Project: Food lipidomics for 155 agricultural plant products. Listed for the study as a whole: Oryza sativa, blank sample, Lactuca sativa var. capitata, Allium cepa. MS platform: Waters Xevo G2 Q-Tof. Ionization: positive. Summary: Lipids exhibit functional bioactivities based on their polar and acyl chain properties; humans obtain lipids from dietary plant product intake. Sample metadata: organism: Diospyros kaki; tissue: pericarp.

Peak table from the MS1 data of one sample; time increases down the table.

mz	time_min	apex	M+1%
1372.277	9.42	1.1e3	57
398.385	9.44	3.7e3	24
788.634	9.48	2.9e3	-
1075.870	9.48	1.5e3	-
1051.871	9.48	1.4e3	19
762.629	9.49	1.7e4	-
1049.854	9.49	4.8e3	-
763.635	9.51	1.9e4	42
1050.859	9.52	3.7e3	-
1076.874	9.52	1.2e3	-
761.622	9.54	1.6e3	-
535.433	9.55	1.6e3	-
761.629	9.57	1.5e3	-
789.652	9.58	5.3e3	48
788.645	9.66	5.0e3	-
1006.894	9.66	1.5e3	70
765.654	9.68	1.1e3	-
977.803	9.69	1.4e3	-
977.794	9.70	1.1e3	-
391.284	9.70	1.6e3	-
635.571	9.72	1.5e3	-
1020.846	9.73	1.6e3	-
1021.866	9.75	1.6e3	-
791.664	9.75	1.3e3	-
1020.877	9.78	1.6e3	-
1020.866	9.79	1.5e3	-
788.653	9.84	1.5e3	-
397.383	9.90	1.6e3	-
1007.834	9.91	1.4e3	-
858.819	9.91	1.1e3	-
391.278	9.92	1.1e3	-
1030.846	9.94	1.1e3	-
1004.818	9.96	3.2e3	-
778.608	9.99	1.5e3	-
762.634	10.00	2.0e3	-
1032.845	10.01	2.9e3	-
391.282	10.02	1.6e3	-
1030.829	10.02	1.5e3	-
777.620	10.04	1.5e3	61
762.636	10.05	1.8e3	-
1030.838	10.05	1.6e3	-
1018.836	10.08	1.1e3	-
759.612	10.09	1.1e3	63
1006.830	10.12	1.1e4	-
792.680	10.12	1.6e3	-
1008.832	10.12	1.2e3	-
1005.825	10.15	1.5e4	-
1031.842	10.15	7.1e3	-
790.662	10.15	5.5e3	79
1007.833	10.16	4.3e3	-
1033.846	10.16	2.2e3	-
1008.849	10.18	1.2e3	-
1032.845	10.20	4.9e3	-
1057.856	10.20	1.1e3	-
951.826	10.24	1.3e3	-
1058.862	10.25	1.2e3	47
950.826	10.26	1.8e3	55
791.671	10.30	1.5e3	-
1031.830	10.42	1.8e3	-
391.280	10.45	1.3e3	-
1032.832	10.45	1.4e3	-
1034.862	10.47	1.2e3	-
169.134	10.50	1.2e3	-
761.618	10.52	1.8e3	-
1031.838	10.52	1.1e3	-
762.624	10.53	1.4e3	-
391.286	10.55	1.2e3	-
1032.848	10.55	1.3e3	-
762.630	10.57	1.5e3	40
761.625	10.58	2.2e3	-
149.931	10.59	1.3e3	-
761.618	10.63	2.2e3	-
763.621	10.64	1.1e3	-
990.857	10.65	1.1e3	83
762.625	10.66	1.5e3	-
391.280	10.67	1.2e3	-
1033.856	10.68	4.4e3	-
1060.877	10.68	1.2e3	-
1035.860	10.69	1.1e3	-
1059.876	10.69	1.5e3	-
1034.862	10.70	3.5e3	-
1020.900	10.74	6.3e3	51
1019.891	10.74	6.0e3	-
1007.899	10.74	1.7e3	-
1048.912	10.74	1.3e3	63
978.864	10.75	3.2e4	73
1069.739	10.75	2.1e3	62
1067.743	10.75	1.5e3	72
1045.893	10.77	1.6e3	-
1067.731	10.77	1.5e3	77
1004.879	10.78	1.6e4	67
1046.912	10.79	2.9e3	46
989.827	10.84	1.3e3	23
147.932	10.86	1.1e3	-
1006.871	10.88	1.2e3	46
391.282	10.96	1.5e3	27
169.134	11.02	1.2e3	-
988.846	11.03	1.7e3	-
533.417	11.06	1.2e3	-
989.820	11.06	2.4e3	-
1015.840	11.08	1.3e3	-
391.292	11.09	1.2e3	-
761.619	11.10	1.0e4	61
533.411	11.10	1.9e3	42
988.821	11.10	3.1e3	-
391.285	11.10	1.1e3	-
763.627	11.11	1.9e3	-
787.633	11.12	2.8e3	-
1014.845	11.12	1.2e3	-
788.636	11.14	1.8e3	-
1014.828	11.17	1.8e3	-
533.417	11.17	1.3e3	-
533.410	11.21	1.2e3	-
170.131	11.21	1.2e3	-
169.136	11.23	1.1e3	-
1048.933	11.28	1.2e3	-
1047.914	11.30	1.3e3	-
1006.887	11.30	5.0e3	73
989.824	11.37	3.2e3	-
1015.835	11.38	2.2e3	-
990.823	11.38	2.2e3	28
1015.840	11.41	1.7e3	77
988.821	11.45	2.6e3	-
989.835	11.49	2.1e3	-
391.284	11.52	1.4e3	-
169.132	11.59	1.1e3	-
989.810	11.61	1.2e3	53
391.286	11.63	1.1e3	-
988.823	11.64	1.1e3	-
170.130	11.64	1.2e3	-
391.279	11.69	1.4e3	-
391.285	11.71	1.4e3	-
147.930	11.74	1.2e3	-
761.618	11.79	1.8e3	44
789.652	11.79	1.6e3	-
170.130	11.82	1.1e3	-
1016.857	11.83	1.2e3	-
789.658	11.84	1.4e3	-
391.283	11.86	1.7e3	18
391.288	11.89	1.5e3	-
761.622	11.90	1.2e3	-
170.128	11.95	1.6e3	-
169.133	11.96	1.3e3	-
391.283	12.05	1.4e3	42
169.135	12.06	1.1e3	-
169.130	12.08	1.1e3	-
391.288	12.17	1.2e3	-
391.283	12.23	1.5e3	-
391.280	12.43	1.3e3	-
391.287	12.46	1.4e3	-
391.282	12.48	1.3e3	-
128.106	12.66	1.2e3	-
169.133	12.68	1.1e3	-
147.932	12.74	1.3e3	-
190.957	13.02	1.1e3	-
171.148	13.21	1.2e3	-
144.982	13.22	1.2e3	-
144.984	13.48	1.9e3	-
190.957	14.34	1.2e3	-
